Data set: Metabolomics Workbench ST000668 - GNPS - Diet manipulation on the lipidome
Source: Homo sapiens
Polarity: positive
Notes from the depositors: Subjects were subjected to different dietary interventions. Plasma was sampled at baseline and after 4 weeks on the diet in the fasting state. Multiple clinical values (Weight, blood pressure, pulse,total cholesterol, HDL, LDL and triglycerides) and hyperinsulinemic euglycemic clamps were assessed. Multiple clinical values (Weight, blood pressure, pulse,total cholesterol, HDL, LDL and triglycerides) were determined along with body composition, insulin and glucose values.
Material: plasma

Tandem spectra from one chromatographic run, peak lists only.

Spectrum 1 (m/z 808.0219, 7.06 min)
• 789.606[100]
• 184.072[30]
• 787.598[16]
• 786.596[12]
• 788.600[9]
• 749.504[9]
• 625.513[6]
• 185.075[6]
• 186.077[3]

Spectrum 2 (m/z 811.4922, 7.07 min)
• 184.072[100]
• 185.075[21]
• 808.999[8]

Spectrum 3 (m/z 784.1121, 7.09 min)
• 768.575[100]
• 627.533[70]
• 184.073[68]
• 341.305[6]

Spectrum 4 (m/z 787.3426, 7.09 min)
• 184.073[100]
• 185.075[25]
• 785.080[15]
• 125.000[7]
• 184.960[5]
• 784.581[4]

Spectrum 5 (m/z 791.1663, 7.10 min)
• 787.600[100]
• 184.073[76]
• 186.077[36]
• 185.076[35]
• 789.605[25]
• 187.080[9]
• 786.597[7]
• 788.090[4]

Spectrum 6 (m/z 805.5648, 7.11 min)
• 790.610[100]
• 791.614[17]
• 787.597[13]
• 184.072[7]
• 789.608[4]
• 185.076[3]
• 186.077[3]

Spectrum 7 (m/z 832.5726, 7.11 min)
• 832.581[100]
• 790.609[37]
• 773.504[13]
• 649.512[13]
• 791.612[7]
• 787.602[5]
• 184.073[3]
• 811.600[2]
• 627.527[1]
• 789.610[1]
• 810.592[1]
• 502.327[1]
• 506.358[1]
• 786.596[1]
• 824.555[1]

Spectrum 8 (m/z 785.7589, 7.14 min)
• 184.073[100]
• 784.075[8]
• 534.521[4]
• 264.268[4]

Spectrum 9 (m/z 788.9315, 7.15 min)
• 184.073[100]
• 185.076[32]
• 186.077[13]
• 786.076[7]
• 786.595[7]

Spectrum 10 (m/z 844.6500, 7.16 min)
• 786.597[100]
• 788.603[46]
• 184.073[28]
• 844.644[24]
• 185.076[4]

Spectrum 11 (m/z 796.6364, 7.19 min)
• 184.073[100]
• 718.571[67]
• 788.602[11]
• 787.598[10]
• 786.595[6]
• 789.604[4]
• 185.075[4]
• 794.069[3]

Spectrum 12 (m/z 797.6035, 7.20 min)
• 184.073[100]
• 786.596[42]
• 787.599[11]
• 749.506[5]
• 185.076[5]
• 625.513[4]

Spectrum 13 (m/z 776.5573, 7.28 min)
• 776.565[100]
• 774.597[39]
• 385.272[27]
• 392.291[12]
• 184.073[11]
• 635.535[8]
• 508.278[2]
• 185.075[2]

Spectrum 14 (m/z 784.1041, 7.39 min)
• 184.072[100]
• 753.556[100]
• 781.611[63]
• 752.554[21]
• 722.540[12]
• 362.275[11]
• 361.271[11]
• 612.538[11]
• 392.288[8]
• 598.549[7]
• 393.292[6]
• 725.501[5]
• 611.532[4]
• 640.571[3]
• 782.561[3]
• 185.075[3]

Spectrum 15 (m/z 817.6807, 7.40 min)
• 815.622[100]
• 184.072[14]
• 185.076[3]
• 784.580[3]

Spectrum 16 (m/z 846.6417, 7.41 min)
• 846.632[100]
• 815.621[77]
• 184.072[29]
• 817.670[25]
• 788.602[13]
• 759.633[8]
• 807.630[3]
• 759.568[3]
• 784.581[2]

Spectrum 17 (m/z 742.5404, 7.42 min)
• 742.534[100]
• 515.411[92]
• 329.212[40]
• 184.072[34]
• 143.015[28]
• 532.437[21]
• 601.516[9]
• 699.492[8]
• 164.007[8]
• 579.532[5]
• 203.072[4]
• 347.226[3]
• 161.028[3]

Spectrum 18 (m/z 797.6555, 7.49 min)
• 184.073[100]
• 772.616[69]
• 185.075[11]
• 656.565[4]
• 762.596[4]
• 795.065[3]

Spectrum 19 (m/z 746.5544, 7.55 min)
• 184.073[100]
• 605.548[74]
• 744.210[3]

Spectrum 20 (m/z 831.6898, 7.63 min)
• 831.694[100]
• 799.664[32]
• 184.073[31]
• 773.632[5]
• 810.595[2]
• 788.613[1]

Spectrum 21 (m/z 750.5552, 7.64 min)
• 663.449[100]
• 579.530[51]
• 607.388[32]
• 750.553[30]
• 720.557[28]
• 551.326[25]
• 495.263[23]
• 680.475[7]
• 184.073[6]
• 88.112[5]
• 439.199[5]
• 575.502[3]

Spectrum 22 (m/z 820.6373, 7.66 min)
• 811.664[100]
• 184.073[58]
• 762.595[11]

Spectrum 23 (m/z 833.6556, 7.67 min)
• 822.635[100]
• 833.648[76]
• 811.663[37]
• 184.072[19]
• 820.617[12]
• 762.598[10]
• 774.571[9]
• 650.581[5]
• 811.601[5]

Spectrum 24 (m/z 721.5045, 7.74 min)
• 721.503[100]
• 601.514[67]
• 636.551[33]
• 339.287[27]
• 337.272[20]
• 619.528[12]
• 580.534[10]
• 59.062[7]
• 184.072[2]

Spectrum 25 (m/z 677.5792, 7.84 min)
• 436.340[100]
• 391.280[82]
• 677.579[59]
• 149.023[45]
• 59.062[35]
• 617.173[28]
• 167.032[18]
• 579.528[16]
• 279.157[16]
• 191.070[13]
• 209.081[12]
• 419.310[4]
• 436.396[4]

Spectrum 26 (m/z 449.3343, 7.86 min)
• 149.022[100]
• 413.266[26]
• 59.063[24]
• 391.281[17]
• 167.033[17]
• 209.080[7]
• 279.157[6]
• 191.069[6]
• 449.331[4]

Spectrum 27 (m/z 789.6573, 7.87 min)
• 184.074[100]
• 185.076[12]

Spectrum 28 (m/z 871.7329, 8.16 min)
• 850.664[100]
• 813.679[23]
• 184.073[17]
• 835.661[6]
• 871.732[3]

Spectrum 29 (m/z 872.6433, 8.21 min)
• 816.672[100]
• 872.647[84]
• 814.682[25]
• 184.073[15]
• 813.571[14]

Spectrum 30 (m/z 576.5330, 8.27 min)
• 553.461[100]
• 576.539[64]
• 553.434[20]
• 553.492[11]
• 149.060[4]

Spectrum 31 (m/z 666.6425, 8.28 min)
• 576.534[100]
• 553.458[92]
• 666.641[62]
• 59.062[14]
• 648.622[10]
• 337.275[8]
• 531.405[4]
• 300.286[4]
• 648.648[4]
• 264.268[3]

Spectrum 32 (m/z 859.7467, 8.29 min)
• 823.662[100]
• 764.589[31]
• 640.596[15]
• 801.680[14]
• 184.072[4]
• 808.579[3]

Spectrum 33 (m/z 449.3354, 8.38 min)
• 59.063[100]
• 149.022[57]
• 391.281[56]
• 436.338[33]
• 449.338[15]
• 167.034[15]
• 279.159[12]
• 429.374[10]
• 191.071[8]
• 209.081[7]

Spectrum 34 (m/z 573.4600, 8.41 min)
• 529.459[100]
• 259.169[28]
• 221.115[20]
• 165.054[15]
• 473.397[13]
• 147.043[8]
• 203.106[8]
• 573.463[6]
• 59.062[4]
• 277.180[4]

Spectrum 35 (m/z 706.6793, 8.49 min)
• 670.610[100]
• 706.679[73]
• 680.663[34]
• 630.616[27]
• 59.063[25]
• 648.626[6]
• 663.453[5]
• 604.604[5]
• 644.591[4]
• 264.267[4]
• 381.298[4]
• 680.579[3]
• 612.611[3]

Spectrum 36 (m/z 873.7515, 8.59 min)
• 837.679[100]
• 778.605[37]
• 654.612[22]
• 815.697[20]
• 184.073[5]
• 873.746[3]

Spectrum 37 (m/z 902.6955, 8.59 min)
• 902.697[100]
• 837.679[36]
• 815.697[25]
• 184.073[17]
• 778.602[13]
• 654.613[5]
• 873.746[4]
• 873.652[4]

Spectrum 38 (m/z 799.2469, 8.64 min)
• 184.073[100]
• 799.244[73]
• 391.282[33]
• 392.286[31]
• 782.558[12]
• 760.580[12]
• 149.023[10]
• 59.063[7]
• 279.159[5]
• 759.569[4]
• 781.550[4]
• 783.571[4]
• 167.033[4]
• 780.552[3]
• 781.652[3]

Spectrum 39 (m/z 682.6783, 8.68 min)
• 618.614[100]
• 264.268[42]
• 636.624[21]
• 624.627[14]
• 682.674[11]
• 606.615[11]
• 600.605[9]
• 282.278[7]
• 619.617[7]
• 252.267[4]
• 588.607[4]

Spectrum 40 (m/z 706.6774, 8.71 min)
• 694.680[100]
• 670.609[45]
• 579.533[27]
• 413.264[18]
• 706.676[18]
• 429.371[13]
• 59.062[9]
• 478.388[7]
• 694.544[6]
• 391.285[5]
• 670.661[5]
• 618.615[4]
• 631.617[4]
• 264.270[3]
• 630.609[3]

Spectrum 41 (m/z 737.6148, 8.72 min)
• 694.678[100]
• 670.609[48]
• 737.619[35]
• 706.677[23]
• 579.531[23]
• 413.266[14]
• 59.062[14]
• 429.374[8]
• 631.619[6]
• 694.532[6]
• 391.281[5]
• 706.575[5]

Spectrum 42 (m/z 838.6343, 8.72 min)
• 694.681[100]
• 779.610[88]
• 737.615[56]
• 670.607[53]
• 655.618[37]
• 579.533[29]
• 706.678[25]
• 413.264[13]
• 429.370[8]
• 778.601[8]
• 654.613[6]
• 737.744[5]
• 478.391[5]
• 184.072[4]
• 631.621[4]
• 618.615[4]
• 694.533[3]

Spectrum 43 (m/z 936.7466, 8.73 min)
• 876.681[100]
• 852.681[77]
• 838.682[35]
• 184.072[23]
• 878.698[16]
• 841.716[11]
• 779.610[8]
• 655.616[4]

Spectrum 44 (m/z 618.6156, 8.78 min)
• 264.268[100]
• 618.612[66]
• 600.603[35]
• 369.352[20]
• 135.115[12]
• 59.064[11]
• 88.113[10]
• 149.131[9]
• 159.118[4]

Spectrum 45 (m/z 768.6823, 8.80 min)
• 763.614[100]
• 739.629[69]
• 768.676[28]
• 369.349[26]
• 724.620[24]
• 184.072[20]
• 698.610[9]
• 618.615[5]
• 88.113[5]
• 185.076[4]

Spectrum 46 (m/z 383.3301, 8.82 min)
• 59.060[100]
• 81.072[29]

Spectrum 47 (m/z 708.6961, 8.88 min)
• 647.554[100]
• 708.692[32]
• 59.063[15]
• 701.544[15]
• 612.591[3]

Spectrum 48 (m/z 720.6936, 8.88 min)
• 647.556[100]
• 708.692[52]
• 701.537[12]
• 647.453[5]
• 612.593[4]
• 720.688[3]
• 369.351[3]
• 701.594[3]

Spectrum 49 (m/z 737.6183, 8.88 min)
• 647.554[100]
• 708.696[47]
• 737.613[43]
• 701.543[18]
• 59.063[9]
• 88.113[8]
• 720.697[7]
• 632.631[6]
• 369.346[5]
• 612.590[3]
• 647.456[3]

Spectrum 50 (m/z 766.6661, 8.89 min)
• 647.555[100]
• 737.613[68]
• 708.691[49]
• 737.745[47]
• 701.544[20]
• 766.667[19]
• 632.633[10]
• 579.536[6]
• 720.547[5]
• 369.353[4]
• 720.681[4]
• 647.449[4]
• 184.072[4]
• 264.267[4]
• 88.112[4]
• 612.589[3]

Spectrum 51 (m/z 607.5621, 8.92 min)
• 413.263[100]
• 607.558[76]
• 478.384[48]
• 391.280[35]
• 429.374[35]
• 149.023[30]
• 165.088[23]
• 279.158[17]
• 429.236[13]
• 191.069[9]
• 167.031[7]
• 209.079[7]
• 301.141[7]
• 478.420[5]
• 163.107[4]
• 267.270[3]

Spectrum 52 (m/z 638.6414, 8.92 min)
• 413.262[100]
• 607.558[92]
• 478.385[57]
• 638.634[56]
• 429.372[51]
• 391.284[44]
• 149.022[20]
• 620.622[16]
• 279.156[12]
• 620.645[11]
• 191.069[11]
• 167.033[10]
• 429.239[10]
• 607.599[6]
• 165.092[6]
• 317.253[4]
• 413.286[4]
• 301.136[4]

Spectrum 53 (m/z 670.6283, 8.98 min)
• 515.410[100]
• 529.463[47]
• 670.624[46]
• 329.215[37]
• 532.439[33]
• 143.016[27]
• 279.091[26]
• 492.403[24]
• 219.056[9]
• 161.026[8]
• 235.171[7]
• 532.388[7]
• 492.355[7]
• 487.459[7]
• 532.364[6]
• 347.221[6]
• 219.170[5]
• 417.337[5]

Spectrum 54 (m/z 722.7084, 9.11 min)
• 722.710[100]
• 59.062[11]
• 369.351[3]
• 646.648[3]
• 705.498[3]
• 704.688[2]
• 659.651[2]
• 607.558[1]
• 581.539[1]
• 677.658[1]
• 370.352[1]
• 687.611[1]
• 664.665[1]
• 720.396[1]
• 264.268[1]

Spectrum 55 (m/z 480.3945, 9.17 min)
• 478.386[100]
• 429.370[73]
• 165.090[24]
• 88.112[23]
• 429.249[14]
• 89.113[5]
• 233.158[4]

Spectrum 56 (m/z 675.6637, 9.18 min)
• 640.626[100]
• 360.352[20]
• 675.662[12]
• 646.647[8]
• 664.651[4]

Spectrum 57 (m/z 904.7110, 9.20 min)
• 904.710[100]
• 686.638[34]
• 640.624[27]
• 184.072[16]
• 751.761[8]
• 751.556[5]
• 360.351[2]
• 887.563[2]
• 675.664[2]
• 646.650[2]
• 686.551[2]
• 415.143[1]

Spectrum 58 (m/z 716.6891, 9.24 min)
• 703.693[100]
• 716.688[53]
• 59.063[30]
• 703.567[8]

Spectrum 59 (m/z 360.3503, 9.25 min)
• 360.351[100]
• 163.073[13]
• 57.072[13]
• 123.115[5]
• 71.086[4]
• 55.059[2]
• 55.070[2]
• 57.081[2]
• 139.107[2]
• 125.090[2]
• 67.053[1]
• 85.101[1]
• 69.071[1]
• 61.060[1]

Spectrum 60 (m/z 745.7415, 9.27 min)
• 88.113[100]
• 711.563[86]
• 745.739[82]
• 734.641[72]
• 369.349[64]
• 687.566[52]
• 734.570[35]
• 671.568[33]
• 184.072[24]
• 360.351[24]
• 383.330[17]
• 711.651[14]
• 723.638[13]
• 687.637[8]
• 343.223[7]
• 303.231[5]
• 370.356[5]
• 88.075[4]

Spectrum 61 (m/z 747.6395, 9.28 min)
• 745.738[100]
• 711.567[69]
• 734.645[48]
• 687.567[36]
• 369.351[32]
• 747.640[32]
• 734.565[24]
• 184.073[21]
• 723.633[20]
• 671.576[16]
• 745.590[16]
• 360.352[13]
• 59.062[12]
• 687.642[10]
• 88.112[9]
• 383.330[9]
• 745.617[7]
• 681.629[4]

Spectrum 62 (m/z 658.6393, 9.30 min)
• 640.627[100]
• 369.350[26]
• 360.352[18]
• 367.337[10]
• 147.117[4]
• 161.132[4]

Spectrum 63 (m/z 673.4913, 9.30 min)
• 640.626[100]
• 360.351[16]
• 369.350[13]
• 638.613[7]
• 367.334[5]

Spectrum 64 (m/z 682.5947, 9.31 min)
• 680.619[100]
• 369.351[36]
• 367.335[9]
• 647.574[6]

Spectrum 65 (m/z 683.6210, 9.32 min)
• 369.351[100]
• 683.627[78]
• 370.354[51]
• 680.617[43]
• 367.335[20]
• 648.575[16]
• 368.337[14]
• 647.573[13]
• 681.621[4]
• 279.230[4]

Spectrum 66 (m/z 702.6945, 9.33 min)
• 369.351[100]
• 696.591[97]
• 682.625[18]
• 683.628[15]
• 311.220[8]
• 293.210[4]
• 370.355[3]
• 648.580[3]
• 679.561[3]

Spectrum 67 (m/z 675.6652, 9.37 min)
• 640.625[100]
• 360.351[58]
• 675.663[21]
• 642.279[10]
• 658.638[6]
• 641.910[4]
• 641.687[3]
• 642.475[3]
• 638.578[3]

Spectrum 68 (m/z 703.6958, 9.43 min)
• 687.566[100]
• 703.692[36]
• 369.352[14]
• 319.224[9]
• 184.073[6]

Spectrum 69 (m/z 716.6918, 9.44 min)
• 687.564[100]
• 703.693[58]
• 703.569[29]
• 716.688[25]
• 59.062[19]
• 184.073[12]
• 369.349[11]
• 319.227[6]

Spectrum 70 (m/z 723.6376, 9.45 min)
• 687.566[100]
• 723.634[82]
• 703.693[66]
• 716.693[40]
• 703.570[27]
• 59.063[20]
• 369.349[8]
• 184.071[4]
• 319.224[4]

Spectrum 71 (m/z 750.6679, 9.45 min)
• 750.671[100]
• 723.632[25]
• 88.113[15]
• 687.563[14]
• 703.691[9]
• 716.686[6]
• 703.570[4]
• 723.506[1]
• 660.661[1]
• 369.351[1]
• 748.272[1]

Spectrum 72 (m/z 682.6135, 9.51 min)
• 682.623[100]
• 367.335[64]
• 369.350[21]
• 665.576[13]
• 370.354[11]
• 371.357[8]
• 647.573[6]
• 385.345[5]
• 665.457[3]
• 296.229[3]
• 295.225[2]

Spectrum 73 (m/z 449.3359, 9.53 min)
• 413.264[100]
• 59.062[79]
• 149.023[73]
• 391.283[46]
• 436.342[16]
• 167.034[15]
• 191.072[12]
• 279.157[11]
• 209.079[11]
• 449.340[9]
• 301.142[9]
• 369.351[5]

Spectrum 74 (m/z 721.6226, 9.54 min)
• 369.351[100]
• 721.617[94]
• 478.389[88]
• 413.266[64]
• 663.567[47]
• 295.227[35]
• 59.063[35]
• 492.404[28]
• 391.282[24]
• 436.339[12]
• 277.217[12]
• 663.455[10]
• 279.165[9]
• 607.406[8]
• 576.413[8]
• 449.330[8]
• 161.133[8]
• 179.142[7]
